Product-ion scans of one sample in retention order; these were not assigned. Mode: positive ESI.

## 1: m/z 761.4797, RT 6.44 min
+++ [over 33%] at m/z 761.4796.
+ [up to 8%] at m/z 81.0713 / 93.0711 / 95.0868 / 97.1026 / 100.1134 / 109.1023 / 171.0160 / 225.0468 / 226.0440 / 227.0244 / 229.0038 / 255.0030 / 256.0024 / 268.9830 / 270.9976 / 323.2452 / 461.3347 / 635.5252 / 636.5364 / 725.5852 / 726.5871.

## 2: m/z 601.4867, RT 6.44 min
+++ [over 33%] at m/z 214.9855 / 229.0012 / 601.4856.
++ [8 to 33%] at m/z 197.0115 / 198.9908 / 213.0063 / 215.9855 / 230.0013 / 230.9801 / 232.9961 / 247.0116 / 248.9899 / 267.0894 / 281.1050.
+ [up to 8%] at m/z 214.0064 / 230.9994 / 231.0173 / 233.9961 / 248.0120 / 283.0833 / 297.0998 / 299.0782.

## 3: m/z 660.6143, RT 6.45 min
+++ [over 33%] at m/z 171.0138 / 643.5871.
++ [8 to 33%] at m/z 153.0032 / 155.0188 / 172.0164 / 391.3054 / 644.5895.
+ [up to 8%] at m/z 137.0102 / 156.0208 / 172.9955 / 173.0133 / 392.3081 / 407.3001 / 408.3104 / 447.3562 / 645.5878.

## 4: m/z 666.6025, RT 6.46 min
+++ [over 33%] at m/z 171.0137.
++ [8 to 33%] at m/z 153.0031 / 155.0188 / 172.0163 / 391.3054 / 643.5867 / 644.5895.
+ [up to 8%] at m/z 156.0214 / 173.0136 / 392.3071 / 407.3000.

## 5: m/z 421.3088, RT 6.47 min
+++ [over 33%] at m/z 421.3093.
++ [8 to 33%] at m/z 365.2472.
+ [up to 8%] at m/z 83.0868 / 89.0611 / 95.0868 / 123.1183 / 149.0245 / 171.1392 / 309.1846 / 310.1923 / 359.2145 / 366.2500.

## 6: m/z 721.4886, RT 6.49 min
+++ [over 33%] at m/z 91.0578 / 147.1198.
++ [8 to 33%] at m/z 75.0267 / 77.0423 / 93.0370 / 105.0733 / 133.1042 / 161.1356 / 217.1980 / 231.2137.
+ [up to 8%] at m/z 79.0215 / 83.0861 / 95.0164 / 115.0952 / 119.0889 / 129.1096 / 148.1230 / 165.1328 / 170.1385 / 218.2005 / 254.9669 / 447.3466.

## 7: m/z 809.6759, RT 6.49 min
+++ [over 33%] at m/z 809.6682.
++ [8 to 33%] at m/z 214.9895 / 229.0012 / 254.9625 / 268.9832 / 769.6870.
+ [up to 8%] at m/z 81.0708 / 95.0867 / 197.0140 / 213.0083 / 230.0042 / 232.9999 / 247.0154 / 248.9941 / 256.9821 / 270.9970 / 272.9753 / 274.9931 / 367.1535 / 580.7467 / 684.2938 / 719.9767.

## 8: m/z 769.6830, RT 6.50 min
+++ [over 33%] at m/z 213.0064 / 214.9857 / 229.0013 / 769.6815.
++ [8 to 33%] at m/z 197.0114 / 198.9910 / 230.0014 / 232.9964 / 247.0118 / 248.9913.
+ [up to 8%] at m/z 214.0085 / 215.9852 / 230.9824 / 231.0007 / 233.9984 / 248.0119 / 267.0921 / 281.1086 / 297.1030 / 433.2982 / 435.2820 / 447.3524.

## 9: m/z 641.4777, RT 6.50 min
+++ [over 33%] at m/z 601.4857 / 641.4773.
++ [8 to 33%] at m/z 171.0137 / 213.0060 / 214.9855 / 229.0014 / 602.4894.
+ [up to 8%] at m/z 95.0869 / 153.0054 / 155.0188 / 172.0141 / 173.0128 / 197.0143 / 198.9936 / 233.0001 / 247.0120 / 248.9939 / 267.0944 / 281.1105 / 299.0845 / 408.3101 / 411.3684.

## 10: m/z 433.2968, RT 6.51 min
+++ [over 33%] at m/z 98.9846 / 229.0011.
++ [8 to 33%] at m/z 197.0120 / 213.0065 / 214.9855 / 232.9962 / 247.0161 / 281.1046 / 433.2964.
+ [up to 8%] at m/z 198.9936 / 214.0088 / 215.9894 / 230.0056 / 230.9824 / 231.0005 / 248.0160 / 248.9952 / 267.0904 / 283.0897 / 297.1056 / 299.0840 / 387.1480.

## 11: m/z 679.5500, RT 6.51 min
+++ [over 33%] at m/z 679.5505.
++ [8 to 33%] at m/z 439.2012 / 495.2657 / 551.3286 / 607.3901 / 663.4651.
+ [up to 8%] at m/z 81.0711 / 95.0869 / 97.1021 / 117.9511 / 135.1178 / 151.0994 / 171.0155 / 245.2302 / 383.1477 / 440.2141 / 496.2784 / 608.4023 / 664.4743.

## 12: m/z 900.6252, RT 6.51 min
+++ [over 33%] at m/z 229.0011 / 433.2975 / 434.2998.
++ [8 to 33%] at m/z 91.0580 / 147.1218 / 197.0120 / 213.0067 / 214.9854 / 247.0118 / 254.9621 / 254.9995 / 267.0905 / 281.1050 / 297.1057 / 325.0769 / 409.1729 / 509.2967 / 579.3737.
+ [up to 8%] at m/z 230.0053 / 240.9870 / 283.0893 / 339.0986.

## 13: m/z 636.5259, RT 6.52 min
+++ [over 33%] at m/z 229.0012 / 601.4862 / 602.4883.
++ [8 to 33%] at m/z 171.0164 / 197.0147 / 213.0095 / 214.9856 / 230.0016 / 232.9965 / 247.0160 / 267.0938 / 297.1045 / 603.4880.
+ [up to 8%] at m/z 81.0709 / 198.9935 / 200.2394 / 230.9827 / 248.0134 / 248.9939 / 281.1101 / 283.0870 / 447.3533.

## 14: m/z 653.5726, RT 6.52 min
+++ [over 33%] at m/z 171.0138 / 185.0295 / 653.5717.
++ [8 to 33%] at m/z 153.0054 / 155.0190 / 167.0212 / 169.0347 / 407.3011 / 411.3619.
+ [up to 8%] at m/z 81.0711 / 95.0868 / 97.1025 / 109.1025 / 124.0883 / 151.0258 / 152.9925 / 172.0168 / 186.0328 / 187.0285 / 447.3529 / 637.5463.

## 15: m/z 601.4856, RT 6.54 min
+++ [over 33%] at m/z 214.9855 / 229.0012 / 601.4858.
++ [8 to 33%] at m/z 197.0116 / 198.9910 / 213.0064 / 230.0013 / 232.9962 / 247.0117 / 248.9898 / 267.0894 / 281.1053.
+ [up to 8%] at m/z 214.0062 / 215.9856 / 230.9800 / 230.9991 / 233.9963 / 248.0121 / 283.0827 / 297.0999 / 299.0782 / 447.3462.

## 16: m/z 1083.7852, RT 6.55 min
+++ [over 33%] at m/z 313.1804 / 553.3891 / 554.3927.
++ [8 to 33%] at m/z 314.1830.
+ [up to 8%] at m/z 263.2029 / 313.1314 / 313.1458 / 553.2651 / 553.3077 / 555.3936.

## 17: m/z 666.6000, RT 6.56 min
+++ [over 33%] at m/z 171.0137.
++ [8 to 33%] at m/z 153.0053 / 155.0188 / 172.0164 / 391.3053 / 643.5868 / 644.5886.
+ [up to 8%] at m/z 156.0209 / 173.0135 / 392.3072 / 407.3002 / 645.5897.

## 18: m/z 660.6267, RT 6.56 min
+++ [over 33%] at m/z 171.0138.
++ [8 to 33%] at m/z 130.1590 / 153.0054 / 155.0211 / 172.0164 / 391.3050 / 643.5879 / 644.5898.
+ [up to 8%] at m/z 131.1643 / 154.0054 / 173.0127 / 392.3075 / 407.3014 / 625.5905 / 645.5918.

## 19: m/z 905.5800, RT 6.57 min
+++ [over 33%] at m/z 905.5799.
+ [up to 8%] at m/z 136.9131 / 136.9243 / 229.0042 / 374.4312 / 386.2044 / 447.3578 / 479.6739 / 570.3170 / 579.0801 / 579.9777.

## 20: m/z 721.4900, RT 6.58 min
+++ [over 33%] at m/z 91.0578 / 147.1199.
++ [8 to 33%] at m/z 75.0267 / 77.0424 / 83.0861 / 93.0371 / 105.0734 / 133.1043 / 148.1220 / 165.0932 / 217.1979 / 231.2136.
+ [up to 8%] at m/z 79.0215 / 87.0638 / 95.0173 / 119.0891 / 129.1093 / 161.1375 / 165.1327 / 218.2042 / 254.9661 / 447.3560.

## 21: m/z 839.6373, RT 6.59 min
+++ [over 33%] at m/z 839.6381.
+ [up to 8%] at m/z 94.9485 / 100.1134 / 101.0725 / 321.3721 / 395.1876 / 515.7222 / 527.3972.

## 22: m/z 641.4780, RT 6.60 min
+++ [over 33%] at m/z 641.4782.
++ [8 to 33%] at m/z 171.0140 / 229.0013 / 601.4855.
+ [up to 8%] at m/z 153.0046 / 155.0210 / 172.0167 / 173.0128 / 197.0144 / 198.9938 / 213.0067 / 214.9858 / 230.0034 / 230.9830 / 232.9963 / 247.0160 / 248.9938 / 267.0924 / 281.1081 / 407.3063 / 408.3084 / 602.4886.

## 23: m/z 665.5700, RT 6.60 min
+++ [over 33%] at m/z 171.0138.
++ [8 to 33%] at m/z 153.0032 / 155.0189 / 391.3055 / 643.5868 / 665.5704.
+ [up to 8%] at m/z 172.0134 / 392.3080 / 407.3008 / 644.5901.

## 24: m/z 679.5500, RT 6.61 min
+++ [over 33%] at m/z 679.5496.
++ [8 to 33%] at m/z 495.2665.
+ [up to 8%] at m/z 95.0868 / 166.0480 / 171.0152 / 267.1223 / 383.1429 / 385.2424 / 439.2035 / 496.2791 / 551.3380 / 607.3937 / 663.4672.

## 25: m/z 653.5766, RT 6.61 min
+++ [over 33%] at m/z 171.0138 / 185.0294 / 653.5723.
++ [8 to 33%] at m/z 155.0189 / 167.0215 / 169.0370 / 407.3003.
+ [up to 8%] at m/z 81.0712 / 83.0865 / 95.0866 / 97.1027 / 106.0513 / 145.0625 / 153.0055 / 170.0367 / 172.0144 / 186.0330 / 187.0278 / 308.2625 / 395.2975 / 419.3076 / 637.5428.

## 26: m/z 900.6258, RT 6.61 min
+++ [over 33%] at m/z 229.0013 / 433.2982 / 434.2996.
++ [8 to 33%] at m/z 91.0579 / 147.1219 / 213.0072 / 214.9888 / 230.0056 / 247.0157 / 254.9667 / 267.0898 / 268.9825 / 281.1057 / 283.0905 / 297.1049 / 325.0776 / 339.0981 / 409.1786 / 509.3062 / 579.3883.
+ [up to 8%] at m/z 255.0030 / 493.2740.

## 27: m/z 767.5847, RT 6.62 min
+++ [over 33%] at m/z 767.5820.
++ [8 to 33%] at m/z 229.0010.
+ [up to 8%] at m/z 106.0451 / 158.1212 / 197.0140 / 199.8963 / 213.0061 / 214.9889 / 230.9820 / 231.0195 / 232.9988 / 247.0155 / 248.9933 / 285.0698 / 615.0190 / 669.4595.

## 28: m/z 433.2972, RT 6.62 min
+++ [over 33%] at m/z 98.9846 / 229.0015.
++ [8 to 33%] at m/z 197.0148 / 200.2399 / 213.0098 / 214.9857 / 230.0051 / 232.9960 / 247.0118 / 281.1055 / 387.1414 / 433.2977.
+ [up to 8%] at m/z 198.9929 / 215.9880 / 248.0146 / 248.9938 / 267.0924 / 283.0868 / 297.1044 / 299.0847 / 341.1423 / 359.1539.

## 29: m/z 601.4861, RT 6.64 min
+++ [over 33%] at m/z 214.9856 / 229.0012 / 247.0117 / 601.4857.
++ [8 to 33%] at m/z 197.0116 / 198.9909 / 213.0064 / 230.0012 / 232.9961 / 248.9900 / 267.0896 / 281.1050.
+ [up to 8%] at m/z 214.0065 / 215.9854 / 230.9802 / 230.9997 / 233.9964 / 248.0122 / 283.0836 / 297.0998 / 299.0784 / 447.3442.

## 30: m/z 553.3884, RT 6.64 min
+++ [over 33%] at m/z 313.1801 / 553.3860.
++ [8 to 33%] at m/z 314.1830.
+ [up to 8%] at m/z 89.0609 / 95.0866 / 114.8983 / 223.0654 / 263.2021 / 299.0644 / 315.1812 / 355.0772 / 545.8458.

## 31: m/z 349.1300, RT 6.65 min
+++ [over 33%] at m/z 349.1268.
++ [8 to 33%] at m/z 89.0602 / 151.0966 / 173.0685.
+ [up to 8%] at m/z 85.1024 / 99.9260 / 113.0610 / 133.0777 / 133.0875 / 133.8642 / 161.0821 / 165.8043 / 174.0732 / 179.0936 / 190.0867 / 238.1461 / 238.2497 / 305.2742.

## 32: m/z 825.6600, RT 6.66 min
+++ [over 33%] at m/z 825.6569.
+ [up to 8%] at m/z 87.0460 / 213.8630 / 242.9603 / 319.3199 / 478.1631 / 580.2606.

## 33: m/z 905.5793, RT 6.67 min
+++ [over 33%] at m/z 905.5797.
+ [up to 8%] at m/z 78.8817 / 91.0584 / 272.7127 / 376.2285 / 601.9283.

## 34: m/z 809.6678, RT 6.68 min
+++ [over 33%] at m/z 809.6658.
+ [up to 8%] at m/z 229.0044 / 247.0147 / 254.9650 / 779.8713.

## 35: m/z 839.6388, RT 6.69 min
+++ [over 33%] at m/z 839.6384.
+ [up to 8%] at m/z 90.9289 / 111.9888 / 233.1419 / 269.9923 / 509.3523 / 584.0930 / 821.6458 / 822.6458.

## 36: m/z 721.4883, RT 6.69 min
+++ [over 33%] at m/z 91.0578 / 147.1198.
++ [8 to 33%] at m/z 75.0274 / 77.0423 / 93.0371 / 105.0734 / 133.1060 / 148.1228 / 161.1356 / 165.1329 / 217.1979 / 231.2142.
+ [up to 8%] at m/z 79.0223 / 83.0869 / 95.0173 / 115.0952 / 119.0901 / 129.1112 / 218.2036 / 447.3542 / 635.3950 / 705.4768.

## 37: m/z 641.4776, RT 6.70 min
+++ [over 33%] at m/z 641.4778.
+ [up to 8%] at m/z 171.0140 / 197.0147 / 198.9940 / 213.0061 / 214.9892 / 229.0014 / 233.0000 / 247.0159 / 267.0939 / 281.1082 / 601.4867 / 602.4870.

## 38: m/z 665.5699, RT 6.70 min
+++ [over 33%] at m/z 171.0138 / 665.5692.
++ [8 to 33%] at m/z 153.0031 / 155.0189 / 391.3057 / 643.5866.
+ [up to 8%] at m/z 137.0085 / 172.0136 / 392.3095 / 407.3003 / 644.5892.

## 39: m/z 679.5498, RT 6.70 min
+++ [over 33%] at m/z 679.5481.
+ [up to 8%] at m/z 105.0713 / 105.9217 / 107.9745 / 267.1231 / 289.0846 / 343.0373 / 383.1459 / 385.2435 / 439.2107 / 457.7161 / 495.2672 / 496.2768 / 551.3372 / 607.4040 / 663.4678.

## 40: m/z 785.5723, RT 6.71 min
+++ [over 33%] at m/z 785.5754.
++ [8 to 33%] at m/z 229.0048.
+ [up to 8%] at m/z 140.0977 / 200.2389 / 213.0091 / 214.9886 / 228.9836 / 230.0051 / 247.0161 / 275.0698 / 684.5307 / 733.5150.

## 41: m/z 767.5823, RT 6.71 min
+++ [over 33%] at m/z 767.5817.
++ [8 to 33%] at m/z 229.0012.
+ [up to 8%] at m/z 89.9909 / 197.0145 / 213.0080 / 214.9858 / 232.9978 / 247.0147 / 248.9942 / 302.0816 / 365.2563 / 372.7388 / 404.2136 / 410.0645 / 454.0905 / 464.4320.

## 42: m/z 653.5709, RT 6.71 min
+++ [over 33%] at m/z 171.0137 / 185.0295 / 653.5731.
++ [8 to 33%] at m/z 153.0032 / 155.0190 / 167.0214 / 169.0347 / 186.0327 / 407.2995.
+ [up to 8%] at m/z 95.0864 / 109.1022 / 151.0254 / 172.0166 / 187.0293 / 207.0885 / 317.2137.

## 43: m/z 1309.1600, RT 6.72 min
+++ [over 33%] at m/z 665.5690 / 666.5715.
++ [8 to 33%] at m/z 667.5706.
+ [up to 8%] at m/z 666.4669.

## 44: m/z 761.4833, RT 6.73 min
+++ [over 33%] at m/z 761.4832.
+ [up to 8%] at m/z 761.2932.

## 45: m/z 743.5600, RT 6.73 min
+++ [over 33%] at m/z 743.5556.
+ [up to 8%] at m/z 188.2229 / 225.0465 / 230.0033 / 268.9834 / 270.0961 / 270.3214 / 325.0821 / 377.8509 / 433.2996 / 435.3029 / 512.3093 / 516.3524 / 588.8382.

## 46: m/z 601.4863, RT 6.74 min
+++ [over 33%] at m/z 214.9856 / 229.0013 / 601.4853.
++ [8 to 33%] at m/z 197.0116 / 198.9909 / 213.0064 / 230.0013 / 232.9962 / 247.0116 / 248.9901 / 267.0897 / 281.1052.
+ [up to 8%] at m/z 214.0067 / 215.9855 / 230.9799 / 230.9993 / 233.9964 / 248.0114 / 283.0836 / 297.1004 / 299.0782 / 447.3456.

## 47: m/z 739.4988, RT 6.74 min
+++ [over 33%] at m/z 214.9856 / 229.0013 / 433.2979 / 434.3000.
++ [8 to 33%] at m/z 147.1202 / 171.0141 / 197.0116 / 198.9907 / 213.0063 / 230.0053 / 233.0000 / 239.1168 / 247.0118 / 248.9950 / 254.9626 / 267.0900 / 281.1051 / 283.0892 / 297.1003 / 307.2118 / 325.0780 / 435.2971.

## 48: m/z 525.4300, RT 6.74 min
+++ [over 33%] at m/z 507.4155 / 508.4175 / 525.4264.
++ [8 to 33%] at m/z 89.0602 / 133.0858 / 171.0141 / 271.1295 / 509.4052.
+ [up to 8%] at m/z 85.1026 / 130.1600 / 177.1144 / 327.2043 / 439.3246 / 440.3250 / 447.3531 / 481.3796 / 510.4075.

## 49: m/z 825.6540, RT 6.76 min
+++ [over 33%] at m/z 825.6558.
+ [up to 8%] at m/z 79.0006 / 79.9955 / 80.8747 / 111.9758 / 200.2395 / 554.6504 / 593.9547 / 697.5030 / 795.6035.

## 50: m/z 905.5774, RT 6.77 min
+++ [over 33%] at m/z 905.5804.
+ [up to 8%] at m/z 119.0238 / 146.0038 / 359.3239 / 471.0252 / 555.8913 / 748.7543 / 869.7401.

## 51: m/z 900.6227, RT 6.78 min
+++ [over 33%] at m/z 229.0013 / 433.2975 / 434.2998.
++ [8 to 33%] at m/z 91.0587 / 147.1200 / 213.0090 / 214.9887 / 247.0159 / 254.9655 / 267.0939 / 281.1096 / 325.0833 / 409.1783 / 577.4053 / 579.3854.
+ [up to 8%] at m/z 230.0047 / 232.9986 / 268.9818 / 283.0885 / 299.0822 / 435.3061 / 509.3025.

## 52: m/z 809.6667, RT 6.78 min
+++ [over 33%] at m/z 809.6657.
+ [up to 8%] at m/z 200.2394 / 229.0048 / 247.0131.

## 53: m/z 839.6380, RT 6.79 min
+++ [over 33%] at m/z 839.6379.
+ [up to 8%] at m/z 100.1016 / 288.0524 / 656.5105 / 821.6382 / 822.6375.

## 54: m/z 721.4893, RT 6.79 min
+++ [over 33%] at m/z 91.0578 / 147.1198.
++ [8 to 33%] at m/z 77.0423 / 93.0380 / 105.0733 / 133.1045 / 217.1979 / 231.2171.
+ [up to 8%] at m/z 75.0273 / 79.0222 / 83.0868 / 95.0172 / 119.0902 / 129.1111 / 148.1234 / 161.1376 / 165.1328 / 170.1383 / 171.0151 / 218.2028 / 258.9604 / 635.3904.

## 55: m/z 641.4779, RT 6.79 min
+++ [over 33%] at m/z 641.4780.
+ [up to 8%] at m/z 171.0146 / 197.0147 / 213.0098 / 214.9856 / 229.0013 / 232.9996 / 247.0125 / 601.4859 / 602.4893.

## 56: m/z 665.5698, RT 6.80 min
+++ [over 33%] at m/z 171.0138 / 665.5697.
++ [8 to 33%] at m/z 153.0033 / 155.0188 / 391.3054 / 643.5870.
+ [up to 8%] at m/z 172.0137 / 392.3074 / 407.3015 / 644.5885.

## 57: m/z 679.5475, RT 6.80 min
+++ [over 33%] at m/z 679.5477.
+ [up to 8%] at m/z 95.0867 / 237.0021 / 383.1443 / 429.2904 / 433.0302 / 439.2066 / 495.2639 / 551.3346 / 552.3339 / 607.4027 / 631.5998 / 663.4677.

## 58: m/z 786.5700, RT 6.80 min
+++ [over 33%] at m/z 786.5776.
++ [8 to 33%] at m/z 229.0051.
+ [up to 8%] at m/z 81.0707 / 87.9768 / 213.0097 / 230.0047 / 361.7393.

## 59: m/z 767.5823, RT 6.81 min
+++ [over 33%] at m/z 767.5816.
++ [8 to 33%] at m/z 229.0051.
+ [up to 8%] at m/z 91.9224 / 130.1603 / 197.0127 / 198.9939 / 212.0926 / 213.0096 / 214.9882 / 232.9952 / 247.0152 / 306.0964 / 383.6614 / 408.7373 / 561.6642 / 605.8646 / 650.8652.

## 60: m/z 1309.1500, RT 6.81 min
+++ [over 33%] at m/z 665.5689 / 666.5716.
++ [8 to 33%] at m/z 667.5707.
+ [up to 8%] at m/z 666.4676.

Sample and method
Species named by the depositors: Homo sapiens
Mass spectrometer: Q Exactive
Preparation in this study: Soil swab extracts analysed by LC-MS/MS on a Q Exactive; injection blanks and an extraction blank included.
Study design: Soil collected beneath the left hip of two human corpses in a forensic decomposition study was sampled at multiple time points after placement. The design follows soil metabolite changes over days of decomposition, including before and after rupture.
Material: soil beneath corpse left hip
Treatment: corpse decomposition
Time: 6 days since placement
Health: post rupture
Setting: pine forest
Dataset: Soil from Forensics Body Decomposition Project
